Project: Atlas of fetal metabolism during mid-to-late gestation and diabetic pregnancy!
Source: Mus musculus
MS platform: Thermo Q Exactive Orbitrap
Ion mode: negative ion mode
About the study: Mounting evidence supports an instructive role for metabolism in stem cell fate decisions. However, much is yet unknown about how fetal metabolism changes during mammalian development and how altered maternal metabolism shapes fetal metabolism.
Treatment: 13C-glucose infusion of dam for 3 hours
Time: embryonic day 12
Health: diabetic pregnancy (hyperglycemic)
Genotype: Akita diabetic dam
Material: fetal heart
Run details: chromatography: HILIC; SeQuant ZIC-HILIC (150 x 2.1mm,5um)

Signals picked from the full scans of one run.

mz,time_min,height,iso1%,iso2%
236.022,7.73,3.7e4,-,-
71.515,7.73,3.5e4,-,-
497.145,7.73,3.4e4,-,-
454.124,7.73,2.8e4,-,-
444.170,7.78,2.1e5,-,-
173.007,7.78,1.7e5,-,-
146.036,7.78,1.5e5,-,-
341.107,7.78,1.4e5,-,-
489.140,7.78,1.3e5,-,-
308.097,7.78,1.0e5,-,-
282.027,7.78,9.5e4,-,-
286.075,7.78,9.2e4,-,-
190.034,7.78,5.8e4,-,-
309.100,7.78,5.7e4,-,-
302.098,7.78,5.3e4,-,-
170.033,7.78,4.6e4,-,-
292.069,7.78,3.5e4,-,-
475.144,7.83,2.1e5,-,-
146.090,7.83,1.4e5,-,-
397.112,7.83,1.4e5,-,-
152.000,7.83,8.4e4,-,-
357.132,7.83,8.4e4,-,-
148.031,7.83,7.5e4,-,-
361.100,7.83,7.4e4,-,-
106.040,7.83,6.5e4,-,-
472.134,7.83,6.5e4,-,-
386.128,7.83,6.1e4,-,-
272.087,7.83,5.5e4,-,-
488.159,7.83,5.2e4,-,-
96.975,7.83,5.1e4,-,-
251.055,7.83,4.9e4,-,-
146.017,7.83,4.4e4,-,-
72.007,7.83,4.3e4,-,-
144.065,7.83,4.3e4,-,-
358.135,7.83,3.6e4,-,-
105.064,7.83,2.8e4,-,-
135.038,7.88,2.2e5,-,-
293.097,7.88,2.1e5,-,-
204.050,7.88,2.1e5,18,-
175.023,7.88,1.9e5,23,25
201.058,7.88,1.4e5,-,-
294.101,7.88,9.1e4,-,-
317.086,7.88,8.9e4,-,-
316.082,7.88,8.1e4,-,-
295.104,7.88,8.0e4,-,-
477.166,7.88,7.8e4,-,-
96.958,7.88,6.6e4,-,-
169.029,7.88,6.5e4,-,-
498.145,7.88,6.0e4,-,-
652.189,7.88,5.6e4,-,-
287.100,7.88,5.5e4,-,-
107.044,7.88,4.9e4,-,-
149.048,7.88,4.8e4,-,-
247.092,7.88,4.7e4,-,-
180.950,7.88,4.1e4,-,-
184.932,7.88,4.0e4,-,-
544.165,7.88,3.9e4,-,-
681.210,7.88,3.7e4,-,-
243.061,7.88,3.7e4,-,-
156.065,7.88,3.3e4,-,-
154.025,7.88,3.2e4,-,-
96.942,7.88,3.0e4,-,-
207.060,7.88,2.8e4,-,-
147.041,7.93,2.6e5,-,-
168.041,7.93,2.4e5,-,-
168.026,7.93,2.1e5,-,-
280.034,7.93,2.1e5,-,-
659.228,7.93,1.9e5,57,-
146.027,7.93,1.8e5,-,-
315.079,7.93,1.8e5,-,-
200.068,7.93,1.7e5,-,-
258.037,7.93,1.5e5,25,-
95.960,7.93,1.4e5,-,-
476.162,7.93,1.3e5,-,-
146.034,7.93,1.1e5,-,-
661.235,7.93,1.1e5,40,-
174.063,7.93,1.1e5,-,-
365.123,7.93,1.1e5,-,-
202.062,7.93,9.8e4,-,-
132.044,7.93,8.0e4,-,-
842.293,7.93,7.6e4,69,46
695.240,7.93,7.4e4,-,-
98.972,7.93,7.1e4,-,-
478.169,7.93,7.1e4,42,-
226.047,7.93,5.7e4,-,-
245.055,7.93,4.9e4,-,-
512.175,7.93,4.6e4,-,-
218.029,7.93,4.4e4,-,-
250.092,7.93,3.5e4,-,-
127.038,7.93,3.4e4,-,-
301.114,7.93,3.2e4,-,-
117.054,7.93,2.9e4,-,-
218.034,7.93,2.7e4,-,-
146.065,7.98,2.3e5,-,-
427.123,7.98,2.2e5,-,-
146.056,7.98,1.8e5,-,-
228.063,7.98,1.4e5,-,-
146.031,7.98,1.4e5,-,-
162.956,7.98,1.2e5,-,-
294.050,7.98,1.0e5,-,-
